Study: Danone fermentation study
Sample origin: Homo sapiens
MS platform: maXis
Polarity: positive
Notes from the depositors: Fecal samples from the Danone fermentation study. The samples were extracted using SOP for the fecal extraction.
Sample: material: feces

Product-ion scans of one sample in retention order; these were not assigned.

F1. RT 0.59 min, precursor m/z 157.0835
104.0136	9
106.9903	5
110.0599	9
110.9758	5
111.0734	6
125.0050	21
133.9788	8
136.0331	7
138.0932	4
157.0853	100

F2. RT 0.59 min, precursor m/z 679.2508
234.0848	2
324.0576	2
337.0557	2
337.1042	61
337.7604	3
338.1102	16
365.1369	100
366.1422	24
367.1505	3
389.1078	3
564.5793	3
608.9727	2
615.9522	2

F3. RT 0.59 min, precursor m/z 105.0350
77.0393	12
95.0457	5
105.0342	100

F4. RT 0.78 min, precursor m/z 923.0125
175.9895	6
229.9216	8
236.9568	9
247.9321	12
250.9118	15
321.9257	18
339.9337	7
433.9402	9
453.9550	11
523.9410	7
545.9629	14
565.9672	29
566.9495	8
657.9628	9
675.9640	7
677.9739	40
678.9649	14
789.9924	80
790.9715	8
791.0147	8
880.0006	9
923.0139	100

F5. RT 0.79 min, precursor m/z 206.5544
105.0330	100
134.0603	10
161.0537	5
162.9736	6
163.0517	7
165.0464	13
167.0701	8
175.1161	6
189.0123	9
189.9889	10
195.0462	30
205.0346	8

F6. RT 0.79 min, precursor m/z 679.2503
149.0573	2
244.1026	2
282.9944	3
337.0141	2
337.0417	3
337.1054	54
338.1093	11
339.0944	3
365.0906	6
365.1360	100
365.1831	2
366.0727	2
366.1385	27
367.1383	5
391.0944	2
413.8467	3
495.5344	2
504.0229	2
514.0006	2
545.6633	2
572.5656	2
658.9453	2

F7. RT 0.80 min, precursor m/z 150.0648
77.0382	10
105.0327	71
106.0364	10
120.0238	13
122.0201	11
126.0431	22
135.0328	11
150.0629	100

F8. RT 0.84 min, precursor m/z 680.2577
243.0966	2
335.9397	2
337.1051	75
338.1058	12
365.0878	4
365.1355	100
366.1396	28
367.1429	7
370.9899	2
371.1317	2
438.0571	2
449.4402	2
491.4069	2
521.0245	3
534.0247	2
542.8660	3

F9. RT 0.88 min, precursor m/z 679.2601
149.0562	2
185.0763	3
216.0218	3
220.0829	2
337.1039	52
338.1099	27
365.1367	100
366.1392	21
367.1377	5
391.9987	2
435.4165	2
442.4944	2
448.0925	2
463.8903	3
481.6628	2
496.7800	2
521.6389	3
531.9153	3
555.8141	4
564.5404	3
582.9297	2
612.6306	3

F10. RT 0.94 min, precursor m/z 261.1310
85.0634	2
109.1009	3
143.1082	8
157.9977	3
171.0864	7
173.0495	5
180.0875	3
182.0922	4
185.1115	3
190.0286	3
197.0239	4
199.0624	5
203.1137	3
204.0335	4
217.0710	3
217.9903	3
218.0449	3
235.0283	3
242.0545	4
243.0283	7
254.9545	3
261.1272	100

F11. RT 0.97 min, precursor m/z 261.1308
81.0704	3
107.0799	6
125.0931	5
126.0966	3
143.1049	20
153.0510	4
156.0606	5
171.0851	15
172.0070	4
176.0524	3
180.0940	21
181.0734	4
197.0744	4
218.0304	4
218.8784	3
229.0497	4
229.1541	4
233.0605	3
235.0881	3
242.0840	4
243.0301	4
261.1269	100

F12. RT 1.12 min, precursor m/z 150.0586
98.9871	8
105.0334	100
106.0402	10
127.9880	9
138.0290	8
140.9497	8
150.0619	87

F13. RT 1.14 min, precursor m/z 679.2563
126.0657	2
196.9961	3
216.0980	3
285.0661	3
299.9976	2
331.2045	3
337.1036	33
338.1059	10
339.1180	2
363.1730	2
365.0867	4
365.1360	100
366.1389	24
367.1522	5
380.9734	2
480.8644	2
499.5486	2
533.7750	3
545.5272	2
549.1276	2
563.3134	2
601.5773	2

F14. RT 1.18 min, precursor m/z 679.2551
214.1191	2
244.8783	2
289.2659	2
289.7585	2
337.0592	4
337.1036	36
338.1043	10
339.1881	2
365.0839	3
365.1355	100
366.1375	17
367.1377	4
376.6653	3
446.9697	2
474.0454	2
506.9887	3

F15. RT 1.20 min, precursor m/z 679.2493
105.0439	2
197.0176	3
297.1922	3
337.1029	40
338.0973	4
365.1368	100
366.1409	21
367.1391	3
489.1219	2
521.0837	2
599.1119	2
634.6362	2

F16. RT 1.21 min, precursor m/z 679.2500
177.0601	3
185.0518	2
197.0143	2
226.0218	2
261.8904	2
275.9379	2
326.7400	2
337.1042	80
338.1065	8
339.1109	5
349.1208	2
365.0642	3
365.1359	100
366.1386	34
367.1435	3
415.0106	2
610.9337	2

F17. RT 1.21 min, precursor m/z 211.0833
105.0334	14
106.0351	11
113.0387	11
137.0762	4
143.0023	6
149.0594	100
150.0352	6
152.0743	6
154.0568	7
193.1020	5
194.0807	6
211.0853	42

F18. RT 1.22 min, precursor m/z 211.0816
93.0670	4
97.9907	10
105.0323	38
123.0435	4
140.0329	5
143.9973	4
149.0602	100
150.0625	13
154.0420	5
154.0633	6
162.0153	7
170.9710	4
186.9589	4
188.9759	7
194.9861	5
204.9735	5
206.0019	7
211.0849	30

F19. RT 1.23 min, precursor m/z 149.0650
95.0489	12
105.0336	100
106.0342	10
130.0806	5
132.0025	7
136.9848	6

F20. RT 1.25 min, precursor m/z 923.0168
229.9286	6
234.9661	4
245.9311	7
247.9312	11
250.9116	4
299.9248	5
320.9110	4
321.9292	13
337.1105	4
412.9462	4
453.9579	8
525.9535	5
545.9570	10
563.9736	7
565.9614	23
675.9692	4
677.9830	25
678.9584	4
707.2415	4
789.9926	55
790.9899	12
923.0146	100

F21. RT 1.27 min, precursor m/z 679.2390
145.0600	3
337.0362	2
337.0589	4
337.1036	55
338.1119	10
364.2672	2
365.1362	100
366.1379	21
367.1390	3
429.2867	2
514.6903	2
538.4967	2
569.5640	2

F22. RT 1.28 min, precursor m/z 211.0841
97.9923	3
105.0339	65
125.0593	5
126.0644	7
131.0377	4
147.0111	6
149.0583	100
150.0398	6
150.0590	12
154.0623	7
161.0426	7
174.1316	4
187.1263	6
192.0774	4
193.1642	6
195.1081	7
196.0602	6
202.9833	4

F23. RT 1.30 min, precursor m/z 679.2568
217.0750	2
273.0773	5
335.1661	2
337.0574	2
337.1022	50
338.1093	6
365.1349	100
366.0830	3
366.1357	26
367.1375	3
368.1425	2
397.0670	2
498.6001	2
552.0190	3
565.9648	2

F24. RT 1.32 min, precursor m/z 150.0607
89.0582	22
104.0056	9
105.0321	100
106.0369	13
108.9866	9
122.0165	11
128.9744	13

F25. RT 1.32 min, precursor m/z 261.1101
85.0313	8
94.9996	9
105.0321	7
125.0984	7
148.9982	10
173.9690	6
195.8924	5
207.1005	8
215.0257	6
217.0804	6
221.0835	10
239.0390	6
252.9169	6
261.1125	100

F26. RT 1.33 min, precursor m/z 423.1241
124.0890	10
139.0361	22
140.0301	8
147.0433	15
180.9774	8
211.0937	7
239.1102	9
249.0730	8
265.0970	9
291.0507	19
291.0862	100
292.0935	15
297.3484	8
309.0437	7
315.2135	7
333.0952	8
334.1053	9
337.0957	8
338.8353	9
341.9626	13
346.0553	10
375.2283	8

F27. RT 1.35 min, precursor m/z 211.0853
93.0684	4
95.0476	9
102.9268	5
105.0344	37
106.0357	6
113.9935	5
126.0591	4
133.0661	5
140.0545	5
149.0606	100
150.0607	16
150.9811	4
154.0568	4
155.0193	6
159.0331	7
167.0939	7
179.0009	4
182.0002	5
185.0428	6
196.0613	6
200.0608	6
211.0882	18

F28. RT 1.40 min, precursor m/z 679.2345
125.9551	2
243.1030	4
244.1026	2
337.1025	68
338.1117	8
339.1115	2
363.0434	3
365.1358	100
366.1374	24
367.0201	2
367.1432	5
481.9187	2
535.0369	2
569.3951	2

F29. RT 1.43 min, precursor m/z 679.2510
166.1023	3
337.1044	49
338.1088	12
365.1354	100
366.1410	25
452.4440	2
493.7172	2
550.0771	2
602.3425	2
604.5095	2

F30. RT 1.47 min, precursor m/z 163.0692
102.9624	6
105.0326	100
110.0390	11
116.9697	6
118.9553	7
121.0771	6
123.0461	8
132.0077	11
139.8749	7
143.0505	16
145.0471	7
147.0429	8
153.9770	6

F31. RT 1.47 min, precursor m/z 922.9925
185.9454	13
203.0744	7
229.9209	9
243.9376	8
247.9310	20
319.9353	8
321.9288	22
341.9372	7
342.9240	10
433.9431	13
451.9395	7
454.9322	10
471.9661	9
528.9560	7
545.9476	14
565.9650	26
677.9783	69
678.9663	13
679.9702	7
789.9929	100
790.9781	15
808.0069	7

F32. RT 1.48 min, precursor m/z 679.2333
286.0301	2
324.0441	2
337.0236	3
337.1050	47
338.1133	15
339.0976	2
347.0412	3
365.1354	100
366.0892	3
366.1404	14
366.9867	3
541.0290	3
581.9989	3
605.4865	2

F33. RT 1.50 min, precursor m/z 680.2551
199.9501	3
323.2116	2
337.1053	65
338.1076	17
359.1519	2
365.1367	100
366.0740	2
366.1402	31
367.1413	7
407.0314	2
456.0286	2
500.9553	2
506.6158	2
528.1177	2
531.4087	2
639.9967	2
641.6453	3
643.3944	3

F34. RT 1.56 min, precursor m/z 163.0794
77.0384	17
84.9584	14
105.0126	15
105.0338	100
117.9797	13
139.9840	15
140.0661	24
146.0643	14
149.0412	18

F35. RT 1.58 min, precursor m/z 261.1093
105.0616	11
116.9793	8
135.0456	8
153.0871	5
155.1056	8
163.0622	7
180.9497	7
197.0479	6
216.1574	6
242.1007	5
242.1714	8
243.0626	8
247.0476	7
261.1075	100

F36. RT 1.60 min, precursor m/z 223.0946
105.0314	8
119.0457	7
129.9370	5
131.9771	7
152.9490	8
157.9777	11
174.9920	7
177.0553	7
177.0869	6
177.1276	7
179.0025	10
180.9505	7
181.0383	7
199.9937	10
203.0562	11
211.9809	7
215.0079	6
223.0908	100

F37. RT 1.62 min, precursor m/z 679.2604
321.1624	2
337.0011	2
337.1055	47
338.1046	8
339.1085	2
353.8354	3
365.1356	100
366.1365	24
408.0588	2

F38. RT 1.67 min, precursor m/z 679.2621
230.1107	3
337.0419	3
337.1035	49
338.1058	8
364.9095	2
365.1368	100
366.1395	19
388.0029	2
522.2899	2
525.1664	3
538.1786	2
582.4229	2

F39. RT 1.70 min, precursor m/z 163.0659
90.0180	16
95.0473	13
105.0331	100
134.0506	13
139.9795	27
144.1326	23
148.0324	18
150.0117	12

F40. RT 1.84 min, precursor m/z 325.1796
89.0590	9
107.0588	8
158.0121	6
160.9337	8
181.0526	7
191.0176	7
194.0824	6
197.9773	6
206.9881	8
207.1132	13
215.0177	6
220.1133	7
221.0530	12
227.0777	6
251.1360	6
258.8861	6
261.0295	7
271.0694	7
274.0547	6
294.9561	7
305.1136	9
325.1786	100

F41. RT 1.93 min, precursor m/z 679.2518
105.0369	2
149.0596	2
181.0504	3
287.1180	4
292.8722	2
337.0547	4
337.1041	75
338.1076	14
363.1893	3
365.0271	3
365.1355	100
366.0813	3
366.1394	32
367.1364	6
449.0204	2
477.0679	2
479.5394	3
510.9752	2
532.9070	2
562.4880	2

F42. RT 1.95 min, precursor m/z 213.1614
81.0481	5
84.9578	7
106.0388	9
111.0885	7
143.9961	7
150.0591	13
167.1378	6
169.0509	5
170.9114	5
177.1137	5
185.1082	5
193.9195	5
194.1389	6
195.0959	6
195.1478	11
210.9292	4
211.0518	7
213.1582	100

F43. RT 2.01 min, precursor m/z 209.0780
84.9574	5
95.0829	5
105.0328	27
109.1008	4
127.0749	4
127.1111	5
136.9303	5
149.0587	27
156.9756	6
158.9561	6
166.9541	5
181.0606	5
184.9653	4
188.0331	5
201.0031	4
209.0762	100

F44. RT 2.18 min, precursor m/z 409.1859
106.0346	14
123.0280	16
153.0541	18
176.0620	18
183.0016	20
208.0327	13
228.9500	23
251.0728	21
260.9055	23
267.0569	13
302.9982	19
321.1530	14
330.1492	14
339.2148	13
341.2299	17
357.1812	16
365.1505	13
389.8955	14
391.1473	15
391.1925	100
407.0142	15
407.1839	17

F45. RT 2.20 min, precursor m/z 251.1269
81.0735	7
103.0939	6
122.0921	5
134.0616	4
156.9867	6
159.0985	5
167.0877	6
171.1112	5
187.9263	4
221.9218	4
229.0447	5
231.0981	8
232.1252	5
246.9305	5
251.1249	100

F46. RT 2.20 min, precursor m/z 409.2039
147.0959	9
149.0602	6
149.9810	9
198.9895	6
242.0504	9
251.0684	13
257.0564	9
257.1499	7
266.0695	7
284.0755	8
325.0612	8
337.1101	8
347.1196	15
359.0774	8
363.1376	10
375.1449	10
391.0099	7
391.2010	24
393.2167	6
394.8319	8
407.1840	7
409.2029	100

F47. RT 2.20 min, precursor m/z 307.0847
83.0616	8
96.0454	11
123.0751	9
124.0853	19
145.0773	9
151.8706	12
173.1083	9
180.1039	10
183.1304	8
184.0012	9
188.0703	9
193.0454	9
202.0902	9
204.0433	34
212.9893	9
241.1071	23
241.1412	13
270.0613	11
286.0856	13
305.0727	10
305.2255	12
307.0878	100

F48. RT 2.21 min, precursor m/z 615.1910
301.0740	11
337.0649	3
337.1050	100
338.1068	19
339.1099	4

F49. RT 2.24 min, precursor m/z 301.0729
79.0530	5
105.0374	5
114.0530	6
127.0772	6
139.0811	5
150.0660	7
155.0633	5
177.0277	7
178.9992	8
213.0398	5
217.0351	5
220.9845	5
227.0462	5
233.0866	6
239.1130	5
256.1356	5
267.1314	4
277.0165	5
282.1357	5
283.0212	7
299.1909	5
301.0701	100

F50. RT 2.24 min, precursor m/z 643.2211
128.0620	7
149.0618	24
150.0631	7
177.0609	11
219.0055	7
295.0648	7
301.0183	8
301.0771	14
315.1163	10
327.1753	9
335.1198	7
337.1007	11
361.1080	8
365.1348	100
366.1376	32
401.1132	7
433.1495	10
451.2010	10
520.7727	11
601.0259	7
609.1512	8
640.2747	10

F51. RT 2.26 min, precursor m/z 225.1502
102.9727	17
119.9626	11
123.0790	17
125.0523	12
127.0966	19
130.9781	11
134.0690	17
136.1723	11
143.1076	13
145.0995	25
167.0221	11
167.1037	20
179.0027	10
179.1513	13
180.0661	13
180.1554	11
189.1119	11
194.0543	12
202.8968	11
207.1477	100
208.1473	13
221.0784	14

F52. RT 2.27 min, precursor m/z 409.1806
129.0582	78
138.0897	73
163.0753	84
187.0354	65
193.1306	68
196.1107	65
200.0667	65
206.0722	68
214.0636	65
226.0419	68
249.1653	95
253.0559	68
264.1830	65
282.0928	65
300.8214	81
314.1406	73
321.0623	84
324.1301	100
358.0211	73
363.1674	76
375.2301	68
390.8701	86

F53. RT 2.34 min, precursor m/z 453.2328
163.0772	7
216.0698	7
257.0807	7
291.1840	9
294.0200	8
308.1619	8
308.8893	7
315.0547	7
317.1243	7
327.1060	10
348.1239	8
349.1082	7
350.2177	7
357.0671	7
387.1558	9
390.1233	8
409.1729	14
419.9697	8
422.0448	7
435.2161	19
436.2331	7
453.2346	100

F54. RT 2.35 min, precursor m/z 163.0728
88.0162	12
103.0556	6
105.0334	68
116.9239	7
119.0865	9
131.0356	7
142.9319	9
149.0412	15
158.9746	5
161.0009	6
163.0747	100

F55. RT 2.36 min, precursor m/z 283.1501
93.0692	5
105.0408	6
107.0873	5
114.0692	5
124.0860	7
149.0545	6
157.1028	5
167.0720	7
177.0062	6
193.0853	7
197.0150	5
198.0893	6
203.0828	6
209.0423	5
213.0285	7
221.1314	5
222.0654	8
247.1081	8
255.0970	7
258.0688	7
281.1534	6
283.1532	100

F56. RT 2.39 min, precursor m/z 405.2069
95.0501	8
149.0573	34
163.0760	11
178.9942	7
193.0869	9
209.9701	7
232.2103	9
245.1322	6
248.2492	7
268.0666	6
276.0621	7
281.1074	7
282.0828	6
306.8219	7
310.1111	7
313.0674	9
315.1028	7
328.0720	7
331.0772	8
347.1651	17
358.1028	8
405.2079	100

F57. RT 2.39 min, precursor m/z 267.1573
86.0936	9
123.0084	9
133.1019	7
134.0705	8
135.0775	8
145.0621	6
147.1183	7
148.0505	8
170.9955	9
178.0522	9
191.0107	9
196.0825	9
209.0607	17
215.0221	14
227.0505	8
230.1338	7
239.1526	7
249.1145	14
250.1142	10
257.0974	10
265.1638	7
267.1554	100

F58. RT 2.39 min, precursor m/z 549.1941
127.0861	3
133.0228	4
149.0579	4
156.0039	3
183.0849	3
199.0027	3
223.0295	3
233.0550	3
233.0790	13
335.7190	3
337.0484	4
337.1041	100
337.1609	3
338.1074	26
339.1155	6
365.1345	6
407.2497	3
415.9869	3
526.9911	5
533.7707	3
547.1693	4
549.1873	14

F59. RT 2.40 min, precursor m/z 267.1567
110.0958	4
121.1019	5
134.0622	5
145.0477	4
159.1151	6
175.1205	6
177.0516	7
178.9736	5
194.0918	4
195.0629	4
209.1190	5
215.0077	6
215.1815	5
221.0356	5
224.1363	6
230.0071	6
232.1354	5
245.0850	5
248.1573	7
249.0195	4
254.0390	4
267.1559	100

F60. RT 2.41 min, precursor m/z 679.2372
211.0602	2
293.3649	2
337.0395	3
337.1058	54
338.1118	12
365.1370	100
366.1362	20
367.1466	2
409.9928	2
451.1004	3

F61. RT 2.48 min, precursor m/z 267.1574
112.0396	3
115.0380	3
115.9766	4
120.0798	2
129.9919	2
132.0383	3
139.0753	3
157.1050	4
159.0791	3
179.1330	3
189.0575	2
191.1302	3
196.9889	3
198.0136	3
215.0194	6
217.1171	4
233.0678	3
236.0489	3
239.0780	3
245.0309	3
248.8988	3
267.1537	100

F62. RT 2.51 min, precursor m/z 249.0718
85.0635	7
109.0983	5
111.0780	6
113.0195	6
115.0423	9
139.0399	7
147.0751	4
161.0938	4
162.0941	5
165.0569	8
172.0323	6
189.0009	5
197.1192	6
203.0713	6
213.1157	5
222.9721	7
226.2802	11
231.1247	5
241.0804	6
249.0723	100

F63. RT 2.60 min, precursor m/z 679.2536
337.0425	3
337.1047	54
338.1088	9
365.1364	100
366.1374	17
367.1401	4
